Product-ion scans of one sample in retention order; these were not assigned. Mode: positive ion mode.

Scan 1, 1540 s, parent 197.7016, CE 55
m/z	intensité
56.9239	0.985
95.5864	1.000

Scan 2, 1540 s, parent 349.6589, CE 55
m/z	intensité
61.5098	0.870
67.6694	1.000
97.9783	0.980
134.6055	0.935

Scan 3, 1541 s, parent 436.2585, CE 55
m/z	intensité
63.4349	0.694
89.7337	0.784
188.5889	0.812
211.1054	0.770
329.2921	0.961
418.7664	1.000

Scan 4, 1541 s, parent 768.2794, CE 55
m/z	intensité
79.9923	0.955
120.1806	0.772
144.1826	1.000
421.6252	0.924
712.4015	0.945

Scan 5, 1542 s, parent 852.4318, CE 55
m/z	intensité
148.0579	0.720
250.9458	0.701
408.4351	0.734
718.0142	0.797
739.0966	1.000

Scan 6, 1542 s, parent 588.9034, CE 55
m/z	intensité
56.0386	0.668
69.9306	0.898
270.1834	0.836
466.4122	1.000

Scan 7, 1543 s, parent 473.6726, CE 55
m/z	intensité
65.0380	0.569
118.8976	0.736
186.2052	0.765
393.0724	1.000

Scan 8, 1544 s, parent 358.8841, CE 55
m/z	intensité
51.6447	0.947
57.6754	0.834
59.9203	0.930
60.5298	0.933
66.7646	0.849
76.2265	0.895
101.7270	0.961
333.5195	1.000

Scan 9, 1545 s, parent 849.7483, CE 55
m/z	intensité
127.8838	0.721
189.9065	0.895
261.8107	0.764
309.8450	1.000
593.4169	0.854

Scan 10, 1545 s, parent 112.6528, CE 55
m/z	intensité
50.5303	0.894
65.2319	0.976
86.4761	1.000

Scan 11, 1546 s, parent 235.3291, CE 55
m/z	intensité
58.5291	0.902
60.0171	0.710
69.6946	0.775
125.1508	0.820
170.9398	0.879
187.2752	1.000
192.5391	0.830

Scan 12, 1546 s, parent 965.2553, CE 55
m/z	intensité
99.8756	0.674
139.9202	0.859
225.2030	0.826
447.7443	0.812
624.0612	1.000
658.9941	0.865
815.8700	0.803
898.3531	0.988

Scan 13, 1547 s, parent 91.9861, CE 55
m/z	intensité
54.5766	0.673
65.8043	0.700
76.2296	0.777
77.2090	1.000
77.7494	0.795
89.3139	0.972

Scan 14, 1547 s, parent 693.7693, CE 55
m/z	intensité
81.9675	0.720
146.1140	0.881
210.0131	0.716
295.7714	1.000

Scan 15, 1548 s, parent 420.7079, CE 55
m/z	intensité
107.0955	0.826
152.1262	0.905
155.9527	0.993
176.2139	0.852
209.7945	1.000

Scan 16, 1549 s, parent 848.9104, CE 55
m/z	intensité
87.9814	0.661
92.9611	0.678
104.0970	0.676
441.4310	0.769
585.6567	1.000
702.8686	0.781

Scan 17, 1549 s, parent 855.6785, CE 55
m/z	intensité
88.0368	0.631
386.2029	0.742
433.2363	0.862
562.7234	1.000
583.7319	0.731
596.4170	0.708
758.2191	0.804

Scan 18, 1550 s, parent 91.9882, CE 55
m/z	intensité
52.7212	0.731
55.0652	0.787
55.6168	0.705
57.2919	0.761
81.3335	1.000
90.4010	0.933

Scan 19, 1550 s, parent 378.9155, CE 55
m/z	intensité
74.3881	0.885
116.1688	0.906
127.0651	0.942
150.9884	0.962
194.9483	1.000

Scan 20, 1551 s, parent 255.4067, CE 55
m/z	intensité
60.6181	0.879
67.7572	0.959
72.1568	0.912
78.1772	0.807
82.6528	0.889
99.1785	0.858
159.8955	0.902
191.6325	0.924
219.6886	1.000

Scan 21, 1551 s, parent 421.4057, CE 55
m/z	intensité
100.9915	0.855
177.0198	1.000
319.3901	0.855
363.8893	0.907

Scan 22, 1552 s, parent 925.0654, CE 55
m/z	intensité
67.0432	0.698
170.9784	0.722
191.0381	1.000
303.8719	0.823
459.1067	0.728
584.7499	0.889
605.7635	0.810
665.5643	0.923
770.0443	0.845
773.7979	0.886
921.8284	0.803

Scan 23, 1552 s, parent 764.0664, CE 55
m/z	intensité
66.9948	0.833
147.8192	0.901
160.0877	0.849
318.7462	1.000
478.4209	0.902

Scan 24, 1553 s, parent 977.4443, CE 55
m/z	intensité
136.0352	0.879
533.4202	0.820
615.8619	1.000
628.2200	0.802
754.2977	0.910

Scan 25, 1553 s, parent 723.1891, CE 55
m/z	intensité
70.0914	0.647
78.8901	0.737
105.9709	0.773
298.7442	1.000
344.0699	0.896

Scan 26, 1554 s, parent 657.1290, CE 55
m/z	intensité
60.0532	0.668
65.0453	0.712
187.8336	0.867
334.0729	0.917
463.0977	0.850
481.3398	1.000
605.1320	0.880

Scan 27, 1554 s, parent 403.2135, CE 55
m/z	intensité
144.1440	0.886
170.1649	0.798
176.0526	0.883
248.7643	0.938
337.7070	0.911
343.7501	1.000

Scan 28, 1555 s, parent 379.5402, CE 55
m/z	intensité
113.0947	0.844
114.0544	1.000
179.0283	0.963
219.0801	0.888
324.0257	0.855

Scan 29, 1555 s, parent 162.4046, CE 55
m/z	intensité
53.5185	0.807
56.6179	0.776
62.3370	0.794
63.4080	0.723
75.4606	0.876
80.4493	0.905
100.8481	0.870
129.8952	0.959
150.6451	0.960
158.1319	1.000

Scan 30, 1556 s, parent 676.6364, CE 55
m/z	intensité
68.0070	0.937
69.0073	0.850
98.8879	0.960
216.7669	1.000

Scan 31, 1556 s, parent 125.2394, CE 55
m/z	intensité
52.4604	0.988
76.9200	0.976
78.1987	0.996
81.7124	0.878
82.5718	1.000
104.7719	0.956
105.2016	0.983

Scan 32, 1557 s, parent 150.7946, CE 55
m/z	intensité
53.5380	0.814
84.4582	1.000
118.5130	0.982

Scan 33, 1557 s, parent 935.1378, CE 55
m/z	intensité
67.0755	0.857
76.0249	0.734
182.7854	0.882
468.7707	1.000

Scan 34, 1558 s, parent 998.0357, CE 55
m/z	intensité
152.1299	0.689
180.8135	0.802
413.0088	0.816
544.8693	0.836
666.0777	0.763
786.1528	1.000
835.4752	0.850

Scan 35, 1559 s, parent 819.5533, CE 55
m/z	intensité
81.6650	0.862
84.6782	0.926
91.6410	0.980
158.4964	0.853
400.2468	0.872
812.2808	1.000

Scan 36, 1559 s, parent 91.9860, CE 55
m/z	intensité
56.1782	0.916
58.1639	0.976
80.1442	1.000

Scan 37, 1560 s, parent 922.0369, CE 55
m/z	intensité
74.2798	0.644
82.8543	0.637
98.2420	0.680
168.6172	0.905
354.8589	0.954
357.5536	0.841
641.9070	0.789
655.4927	1.000

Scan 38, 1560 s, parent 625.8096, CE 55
m/z	intensité
69.0437	0.748
278.7620	0.858
442.1002	0.826
548.8047	1.000
564.2819	0.905

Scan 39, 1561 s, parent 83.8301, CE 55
m/z	intensité
50.2533	1.000
58.4409	0.989

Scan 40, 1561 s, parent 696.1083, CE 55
m/z	intensité
59.1174	0.852
93.1434	0.932
98.0135	0.963
171.7186	0.923
280.8033	1.000
520.5251	0.968

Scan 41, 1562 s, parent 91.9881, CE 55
m/z	intensité
52.7658	0.685
59.5982	0.666
66.2791	0.698
69.3046	0.756
81.9970	0.792
83.8213	0.803
90.0780	1.000

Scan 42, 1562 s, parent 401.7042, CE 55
m/z	intensité
70.9335	1.000
85.1125	0.897
89.0381	0.903
208.1064	0.934
270.0525	0.914

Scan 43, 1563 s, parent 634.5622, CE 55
m/z	intensité
61.9806	0.816
76.9800	0.808
87.0317	0.978
171.1313	0.922
268.8577	0.923
279.8104	0.884
402.8623	0.869
519.3107	0.885
609.0314	1.000

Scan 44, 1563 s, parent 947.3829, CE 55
m/z	intensité
69.9393	0.799
83.0654	0.926
90.9136	0.855
108.1066	1.000
151.0060	0.962
177.0599	0.953

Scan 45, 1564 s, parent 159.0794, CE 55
m/z	intensité
58.4260	0.725
64.7088	0.762
105.6347	0.826
145.0420	1.000
153.3365	0.973

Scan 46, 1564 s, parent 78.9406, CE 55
m/z	intensité
52.6413	1.000
61.2170	0.943

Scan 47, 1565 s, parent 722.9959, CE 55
m/z	intensité
50.4199	0.671
58.4790	0.695
74.2216	0.799
85.9319	0.659
93.4609	1.000
100.5702	0.707
106.6290	0.690
108.6458	0.703
182.4726	0.801
368.2803	0.795

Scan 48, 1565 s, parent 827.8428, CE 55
m/z	intensité
331.9185	0.736
565.0872	1.000
584.6929	0.778
762.0157	0.817

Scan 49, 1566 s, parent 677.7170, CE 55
m/z	intensité
52.7327	0.730
61.7525	0.774
64.7676	0.670
87.7229	0.738
89.3587	0.896
532.2195	0.992
551.6949	0.851
596.0242	1.000

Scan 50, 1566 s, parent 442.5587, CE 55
m/z	intensité
105.0023	0.972
253.9457	0.946
293.0722	1.000
440.1562	0.897

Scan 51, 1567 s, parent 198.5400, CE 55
m/z	intensité
53.4667	0.731
115.8709	0.892
156.1571	0.875
174.6312	1.000
181.8692	0.847

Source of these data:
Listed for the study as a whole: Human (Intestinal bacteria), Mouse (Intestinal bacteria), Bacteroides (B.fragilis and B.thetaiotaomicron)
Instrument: Thermo Q-Exactive HF
Study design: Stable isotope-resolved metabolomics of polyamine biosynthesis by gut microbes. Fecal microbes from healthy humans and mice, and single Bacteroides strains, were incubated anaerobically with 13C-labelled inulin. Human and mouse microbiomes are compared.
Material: culture medium supernatant
Method: Fmoc-derivatization-LC-HRMS
Time: 24 h
Treatment: 13C-labelled inulin tracer
Study: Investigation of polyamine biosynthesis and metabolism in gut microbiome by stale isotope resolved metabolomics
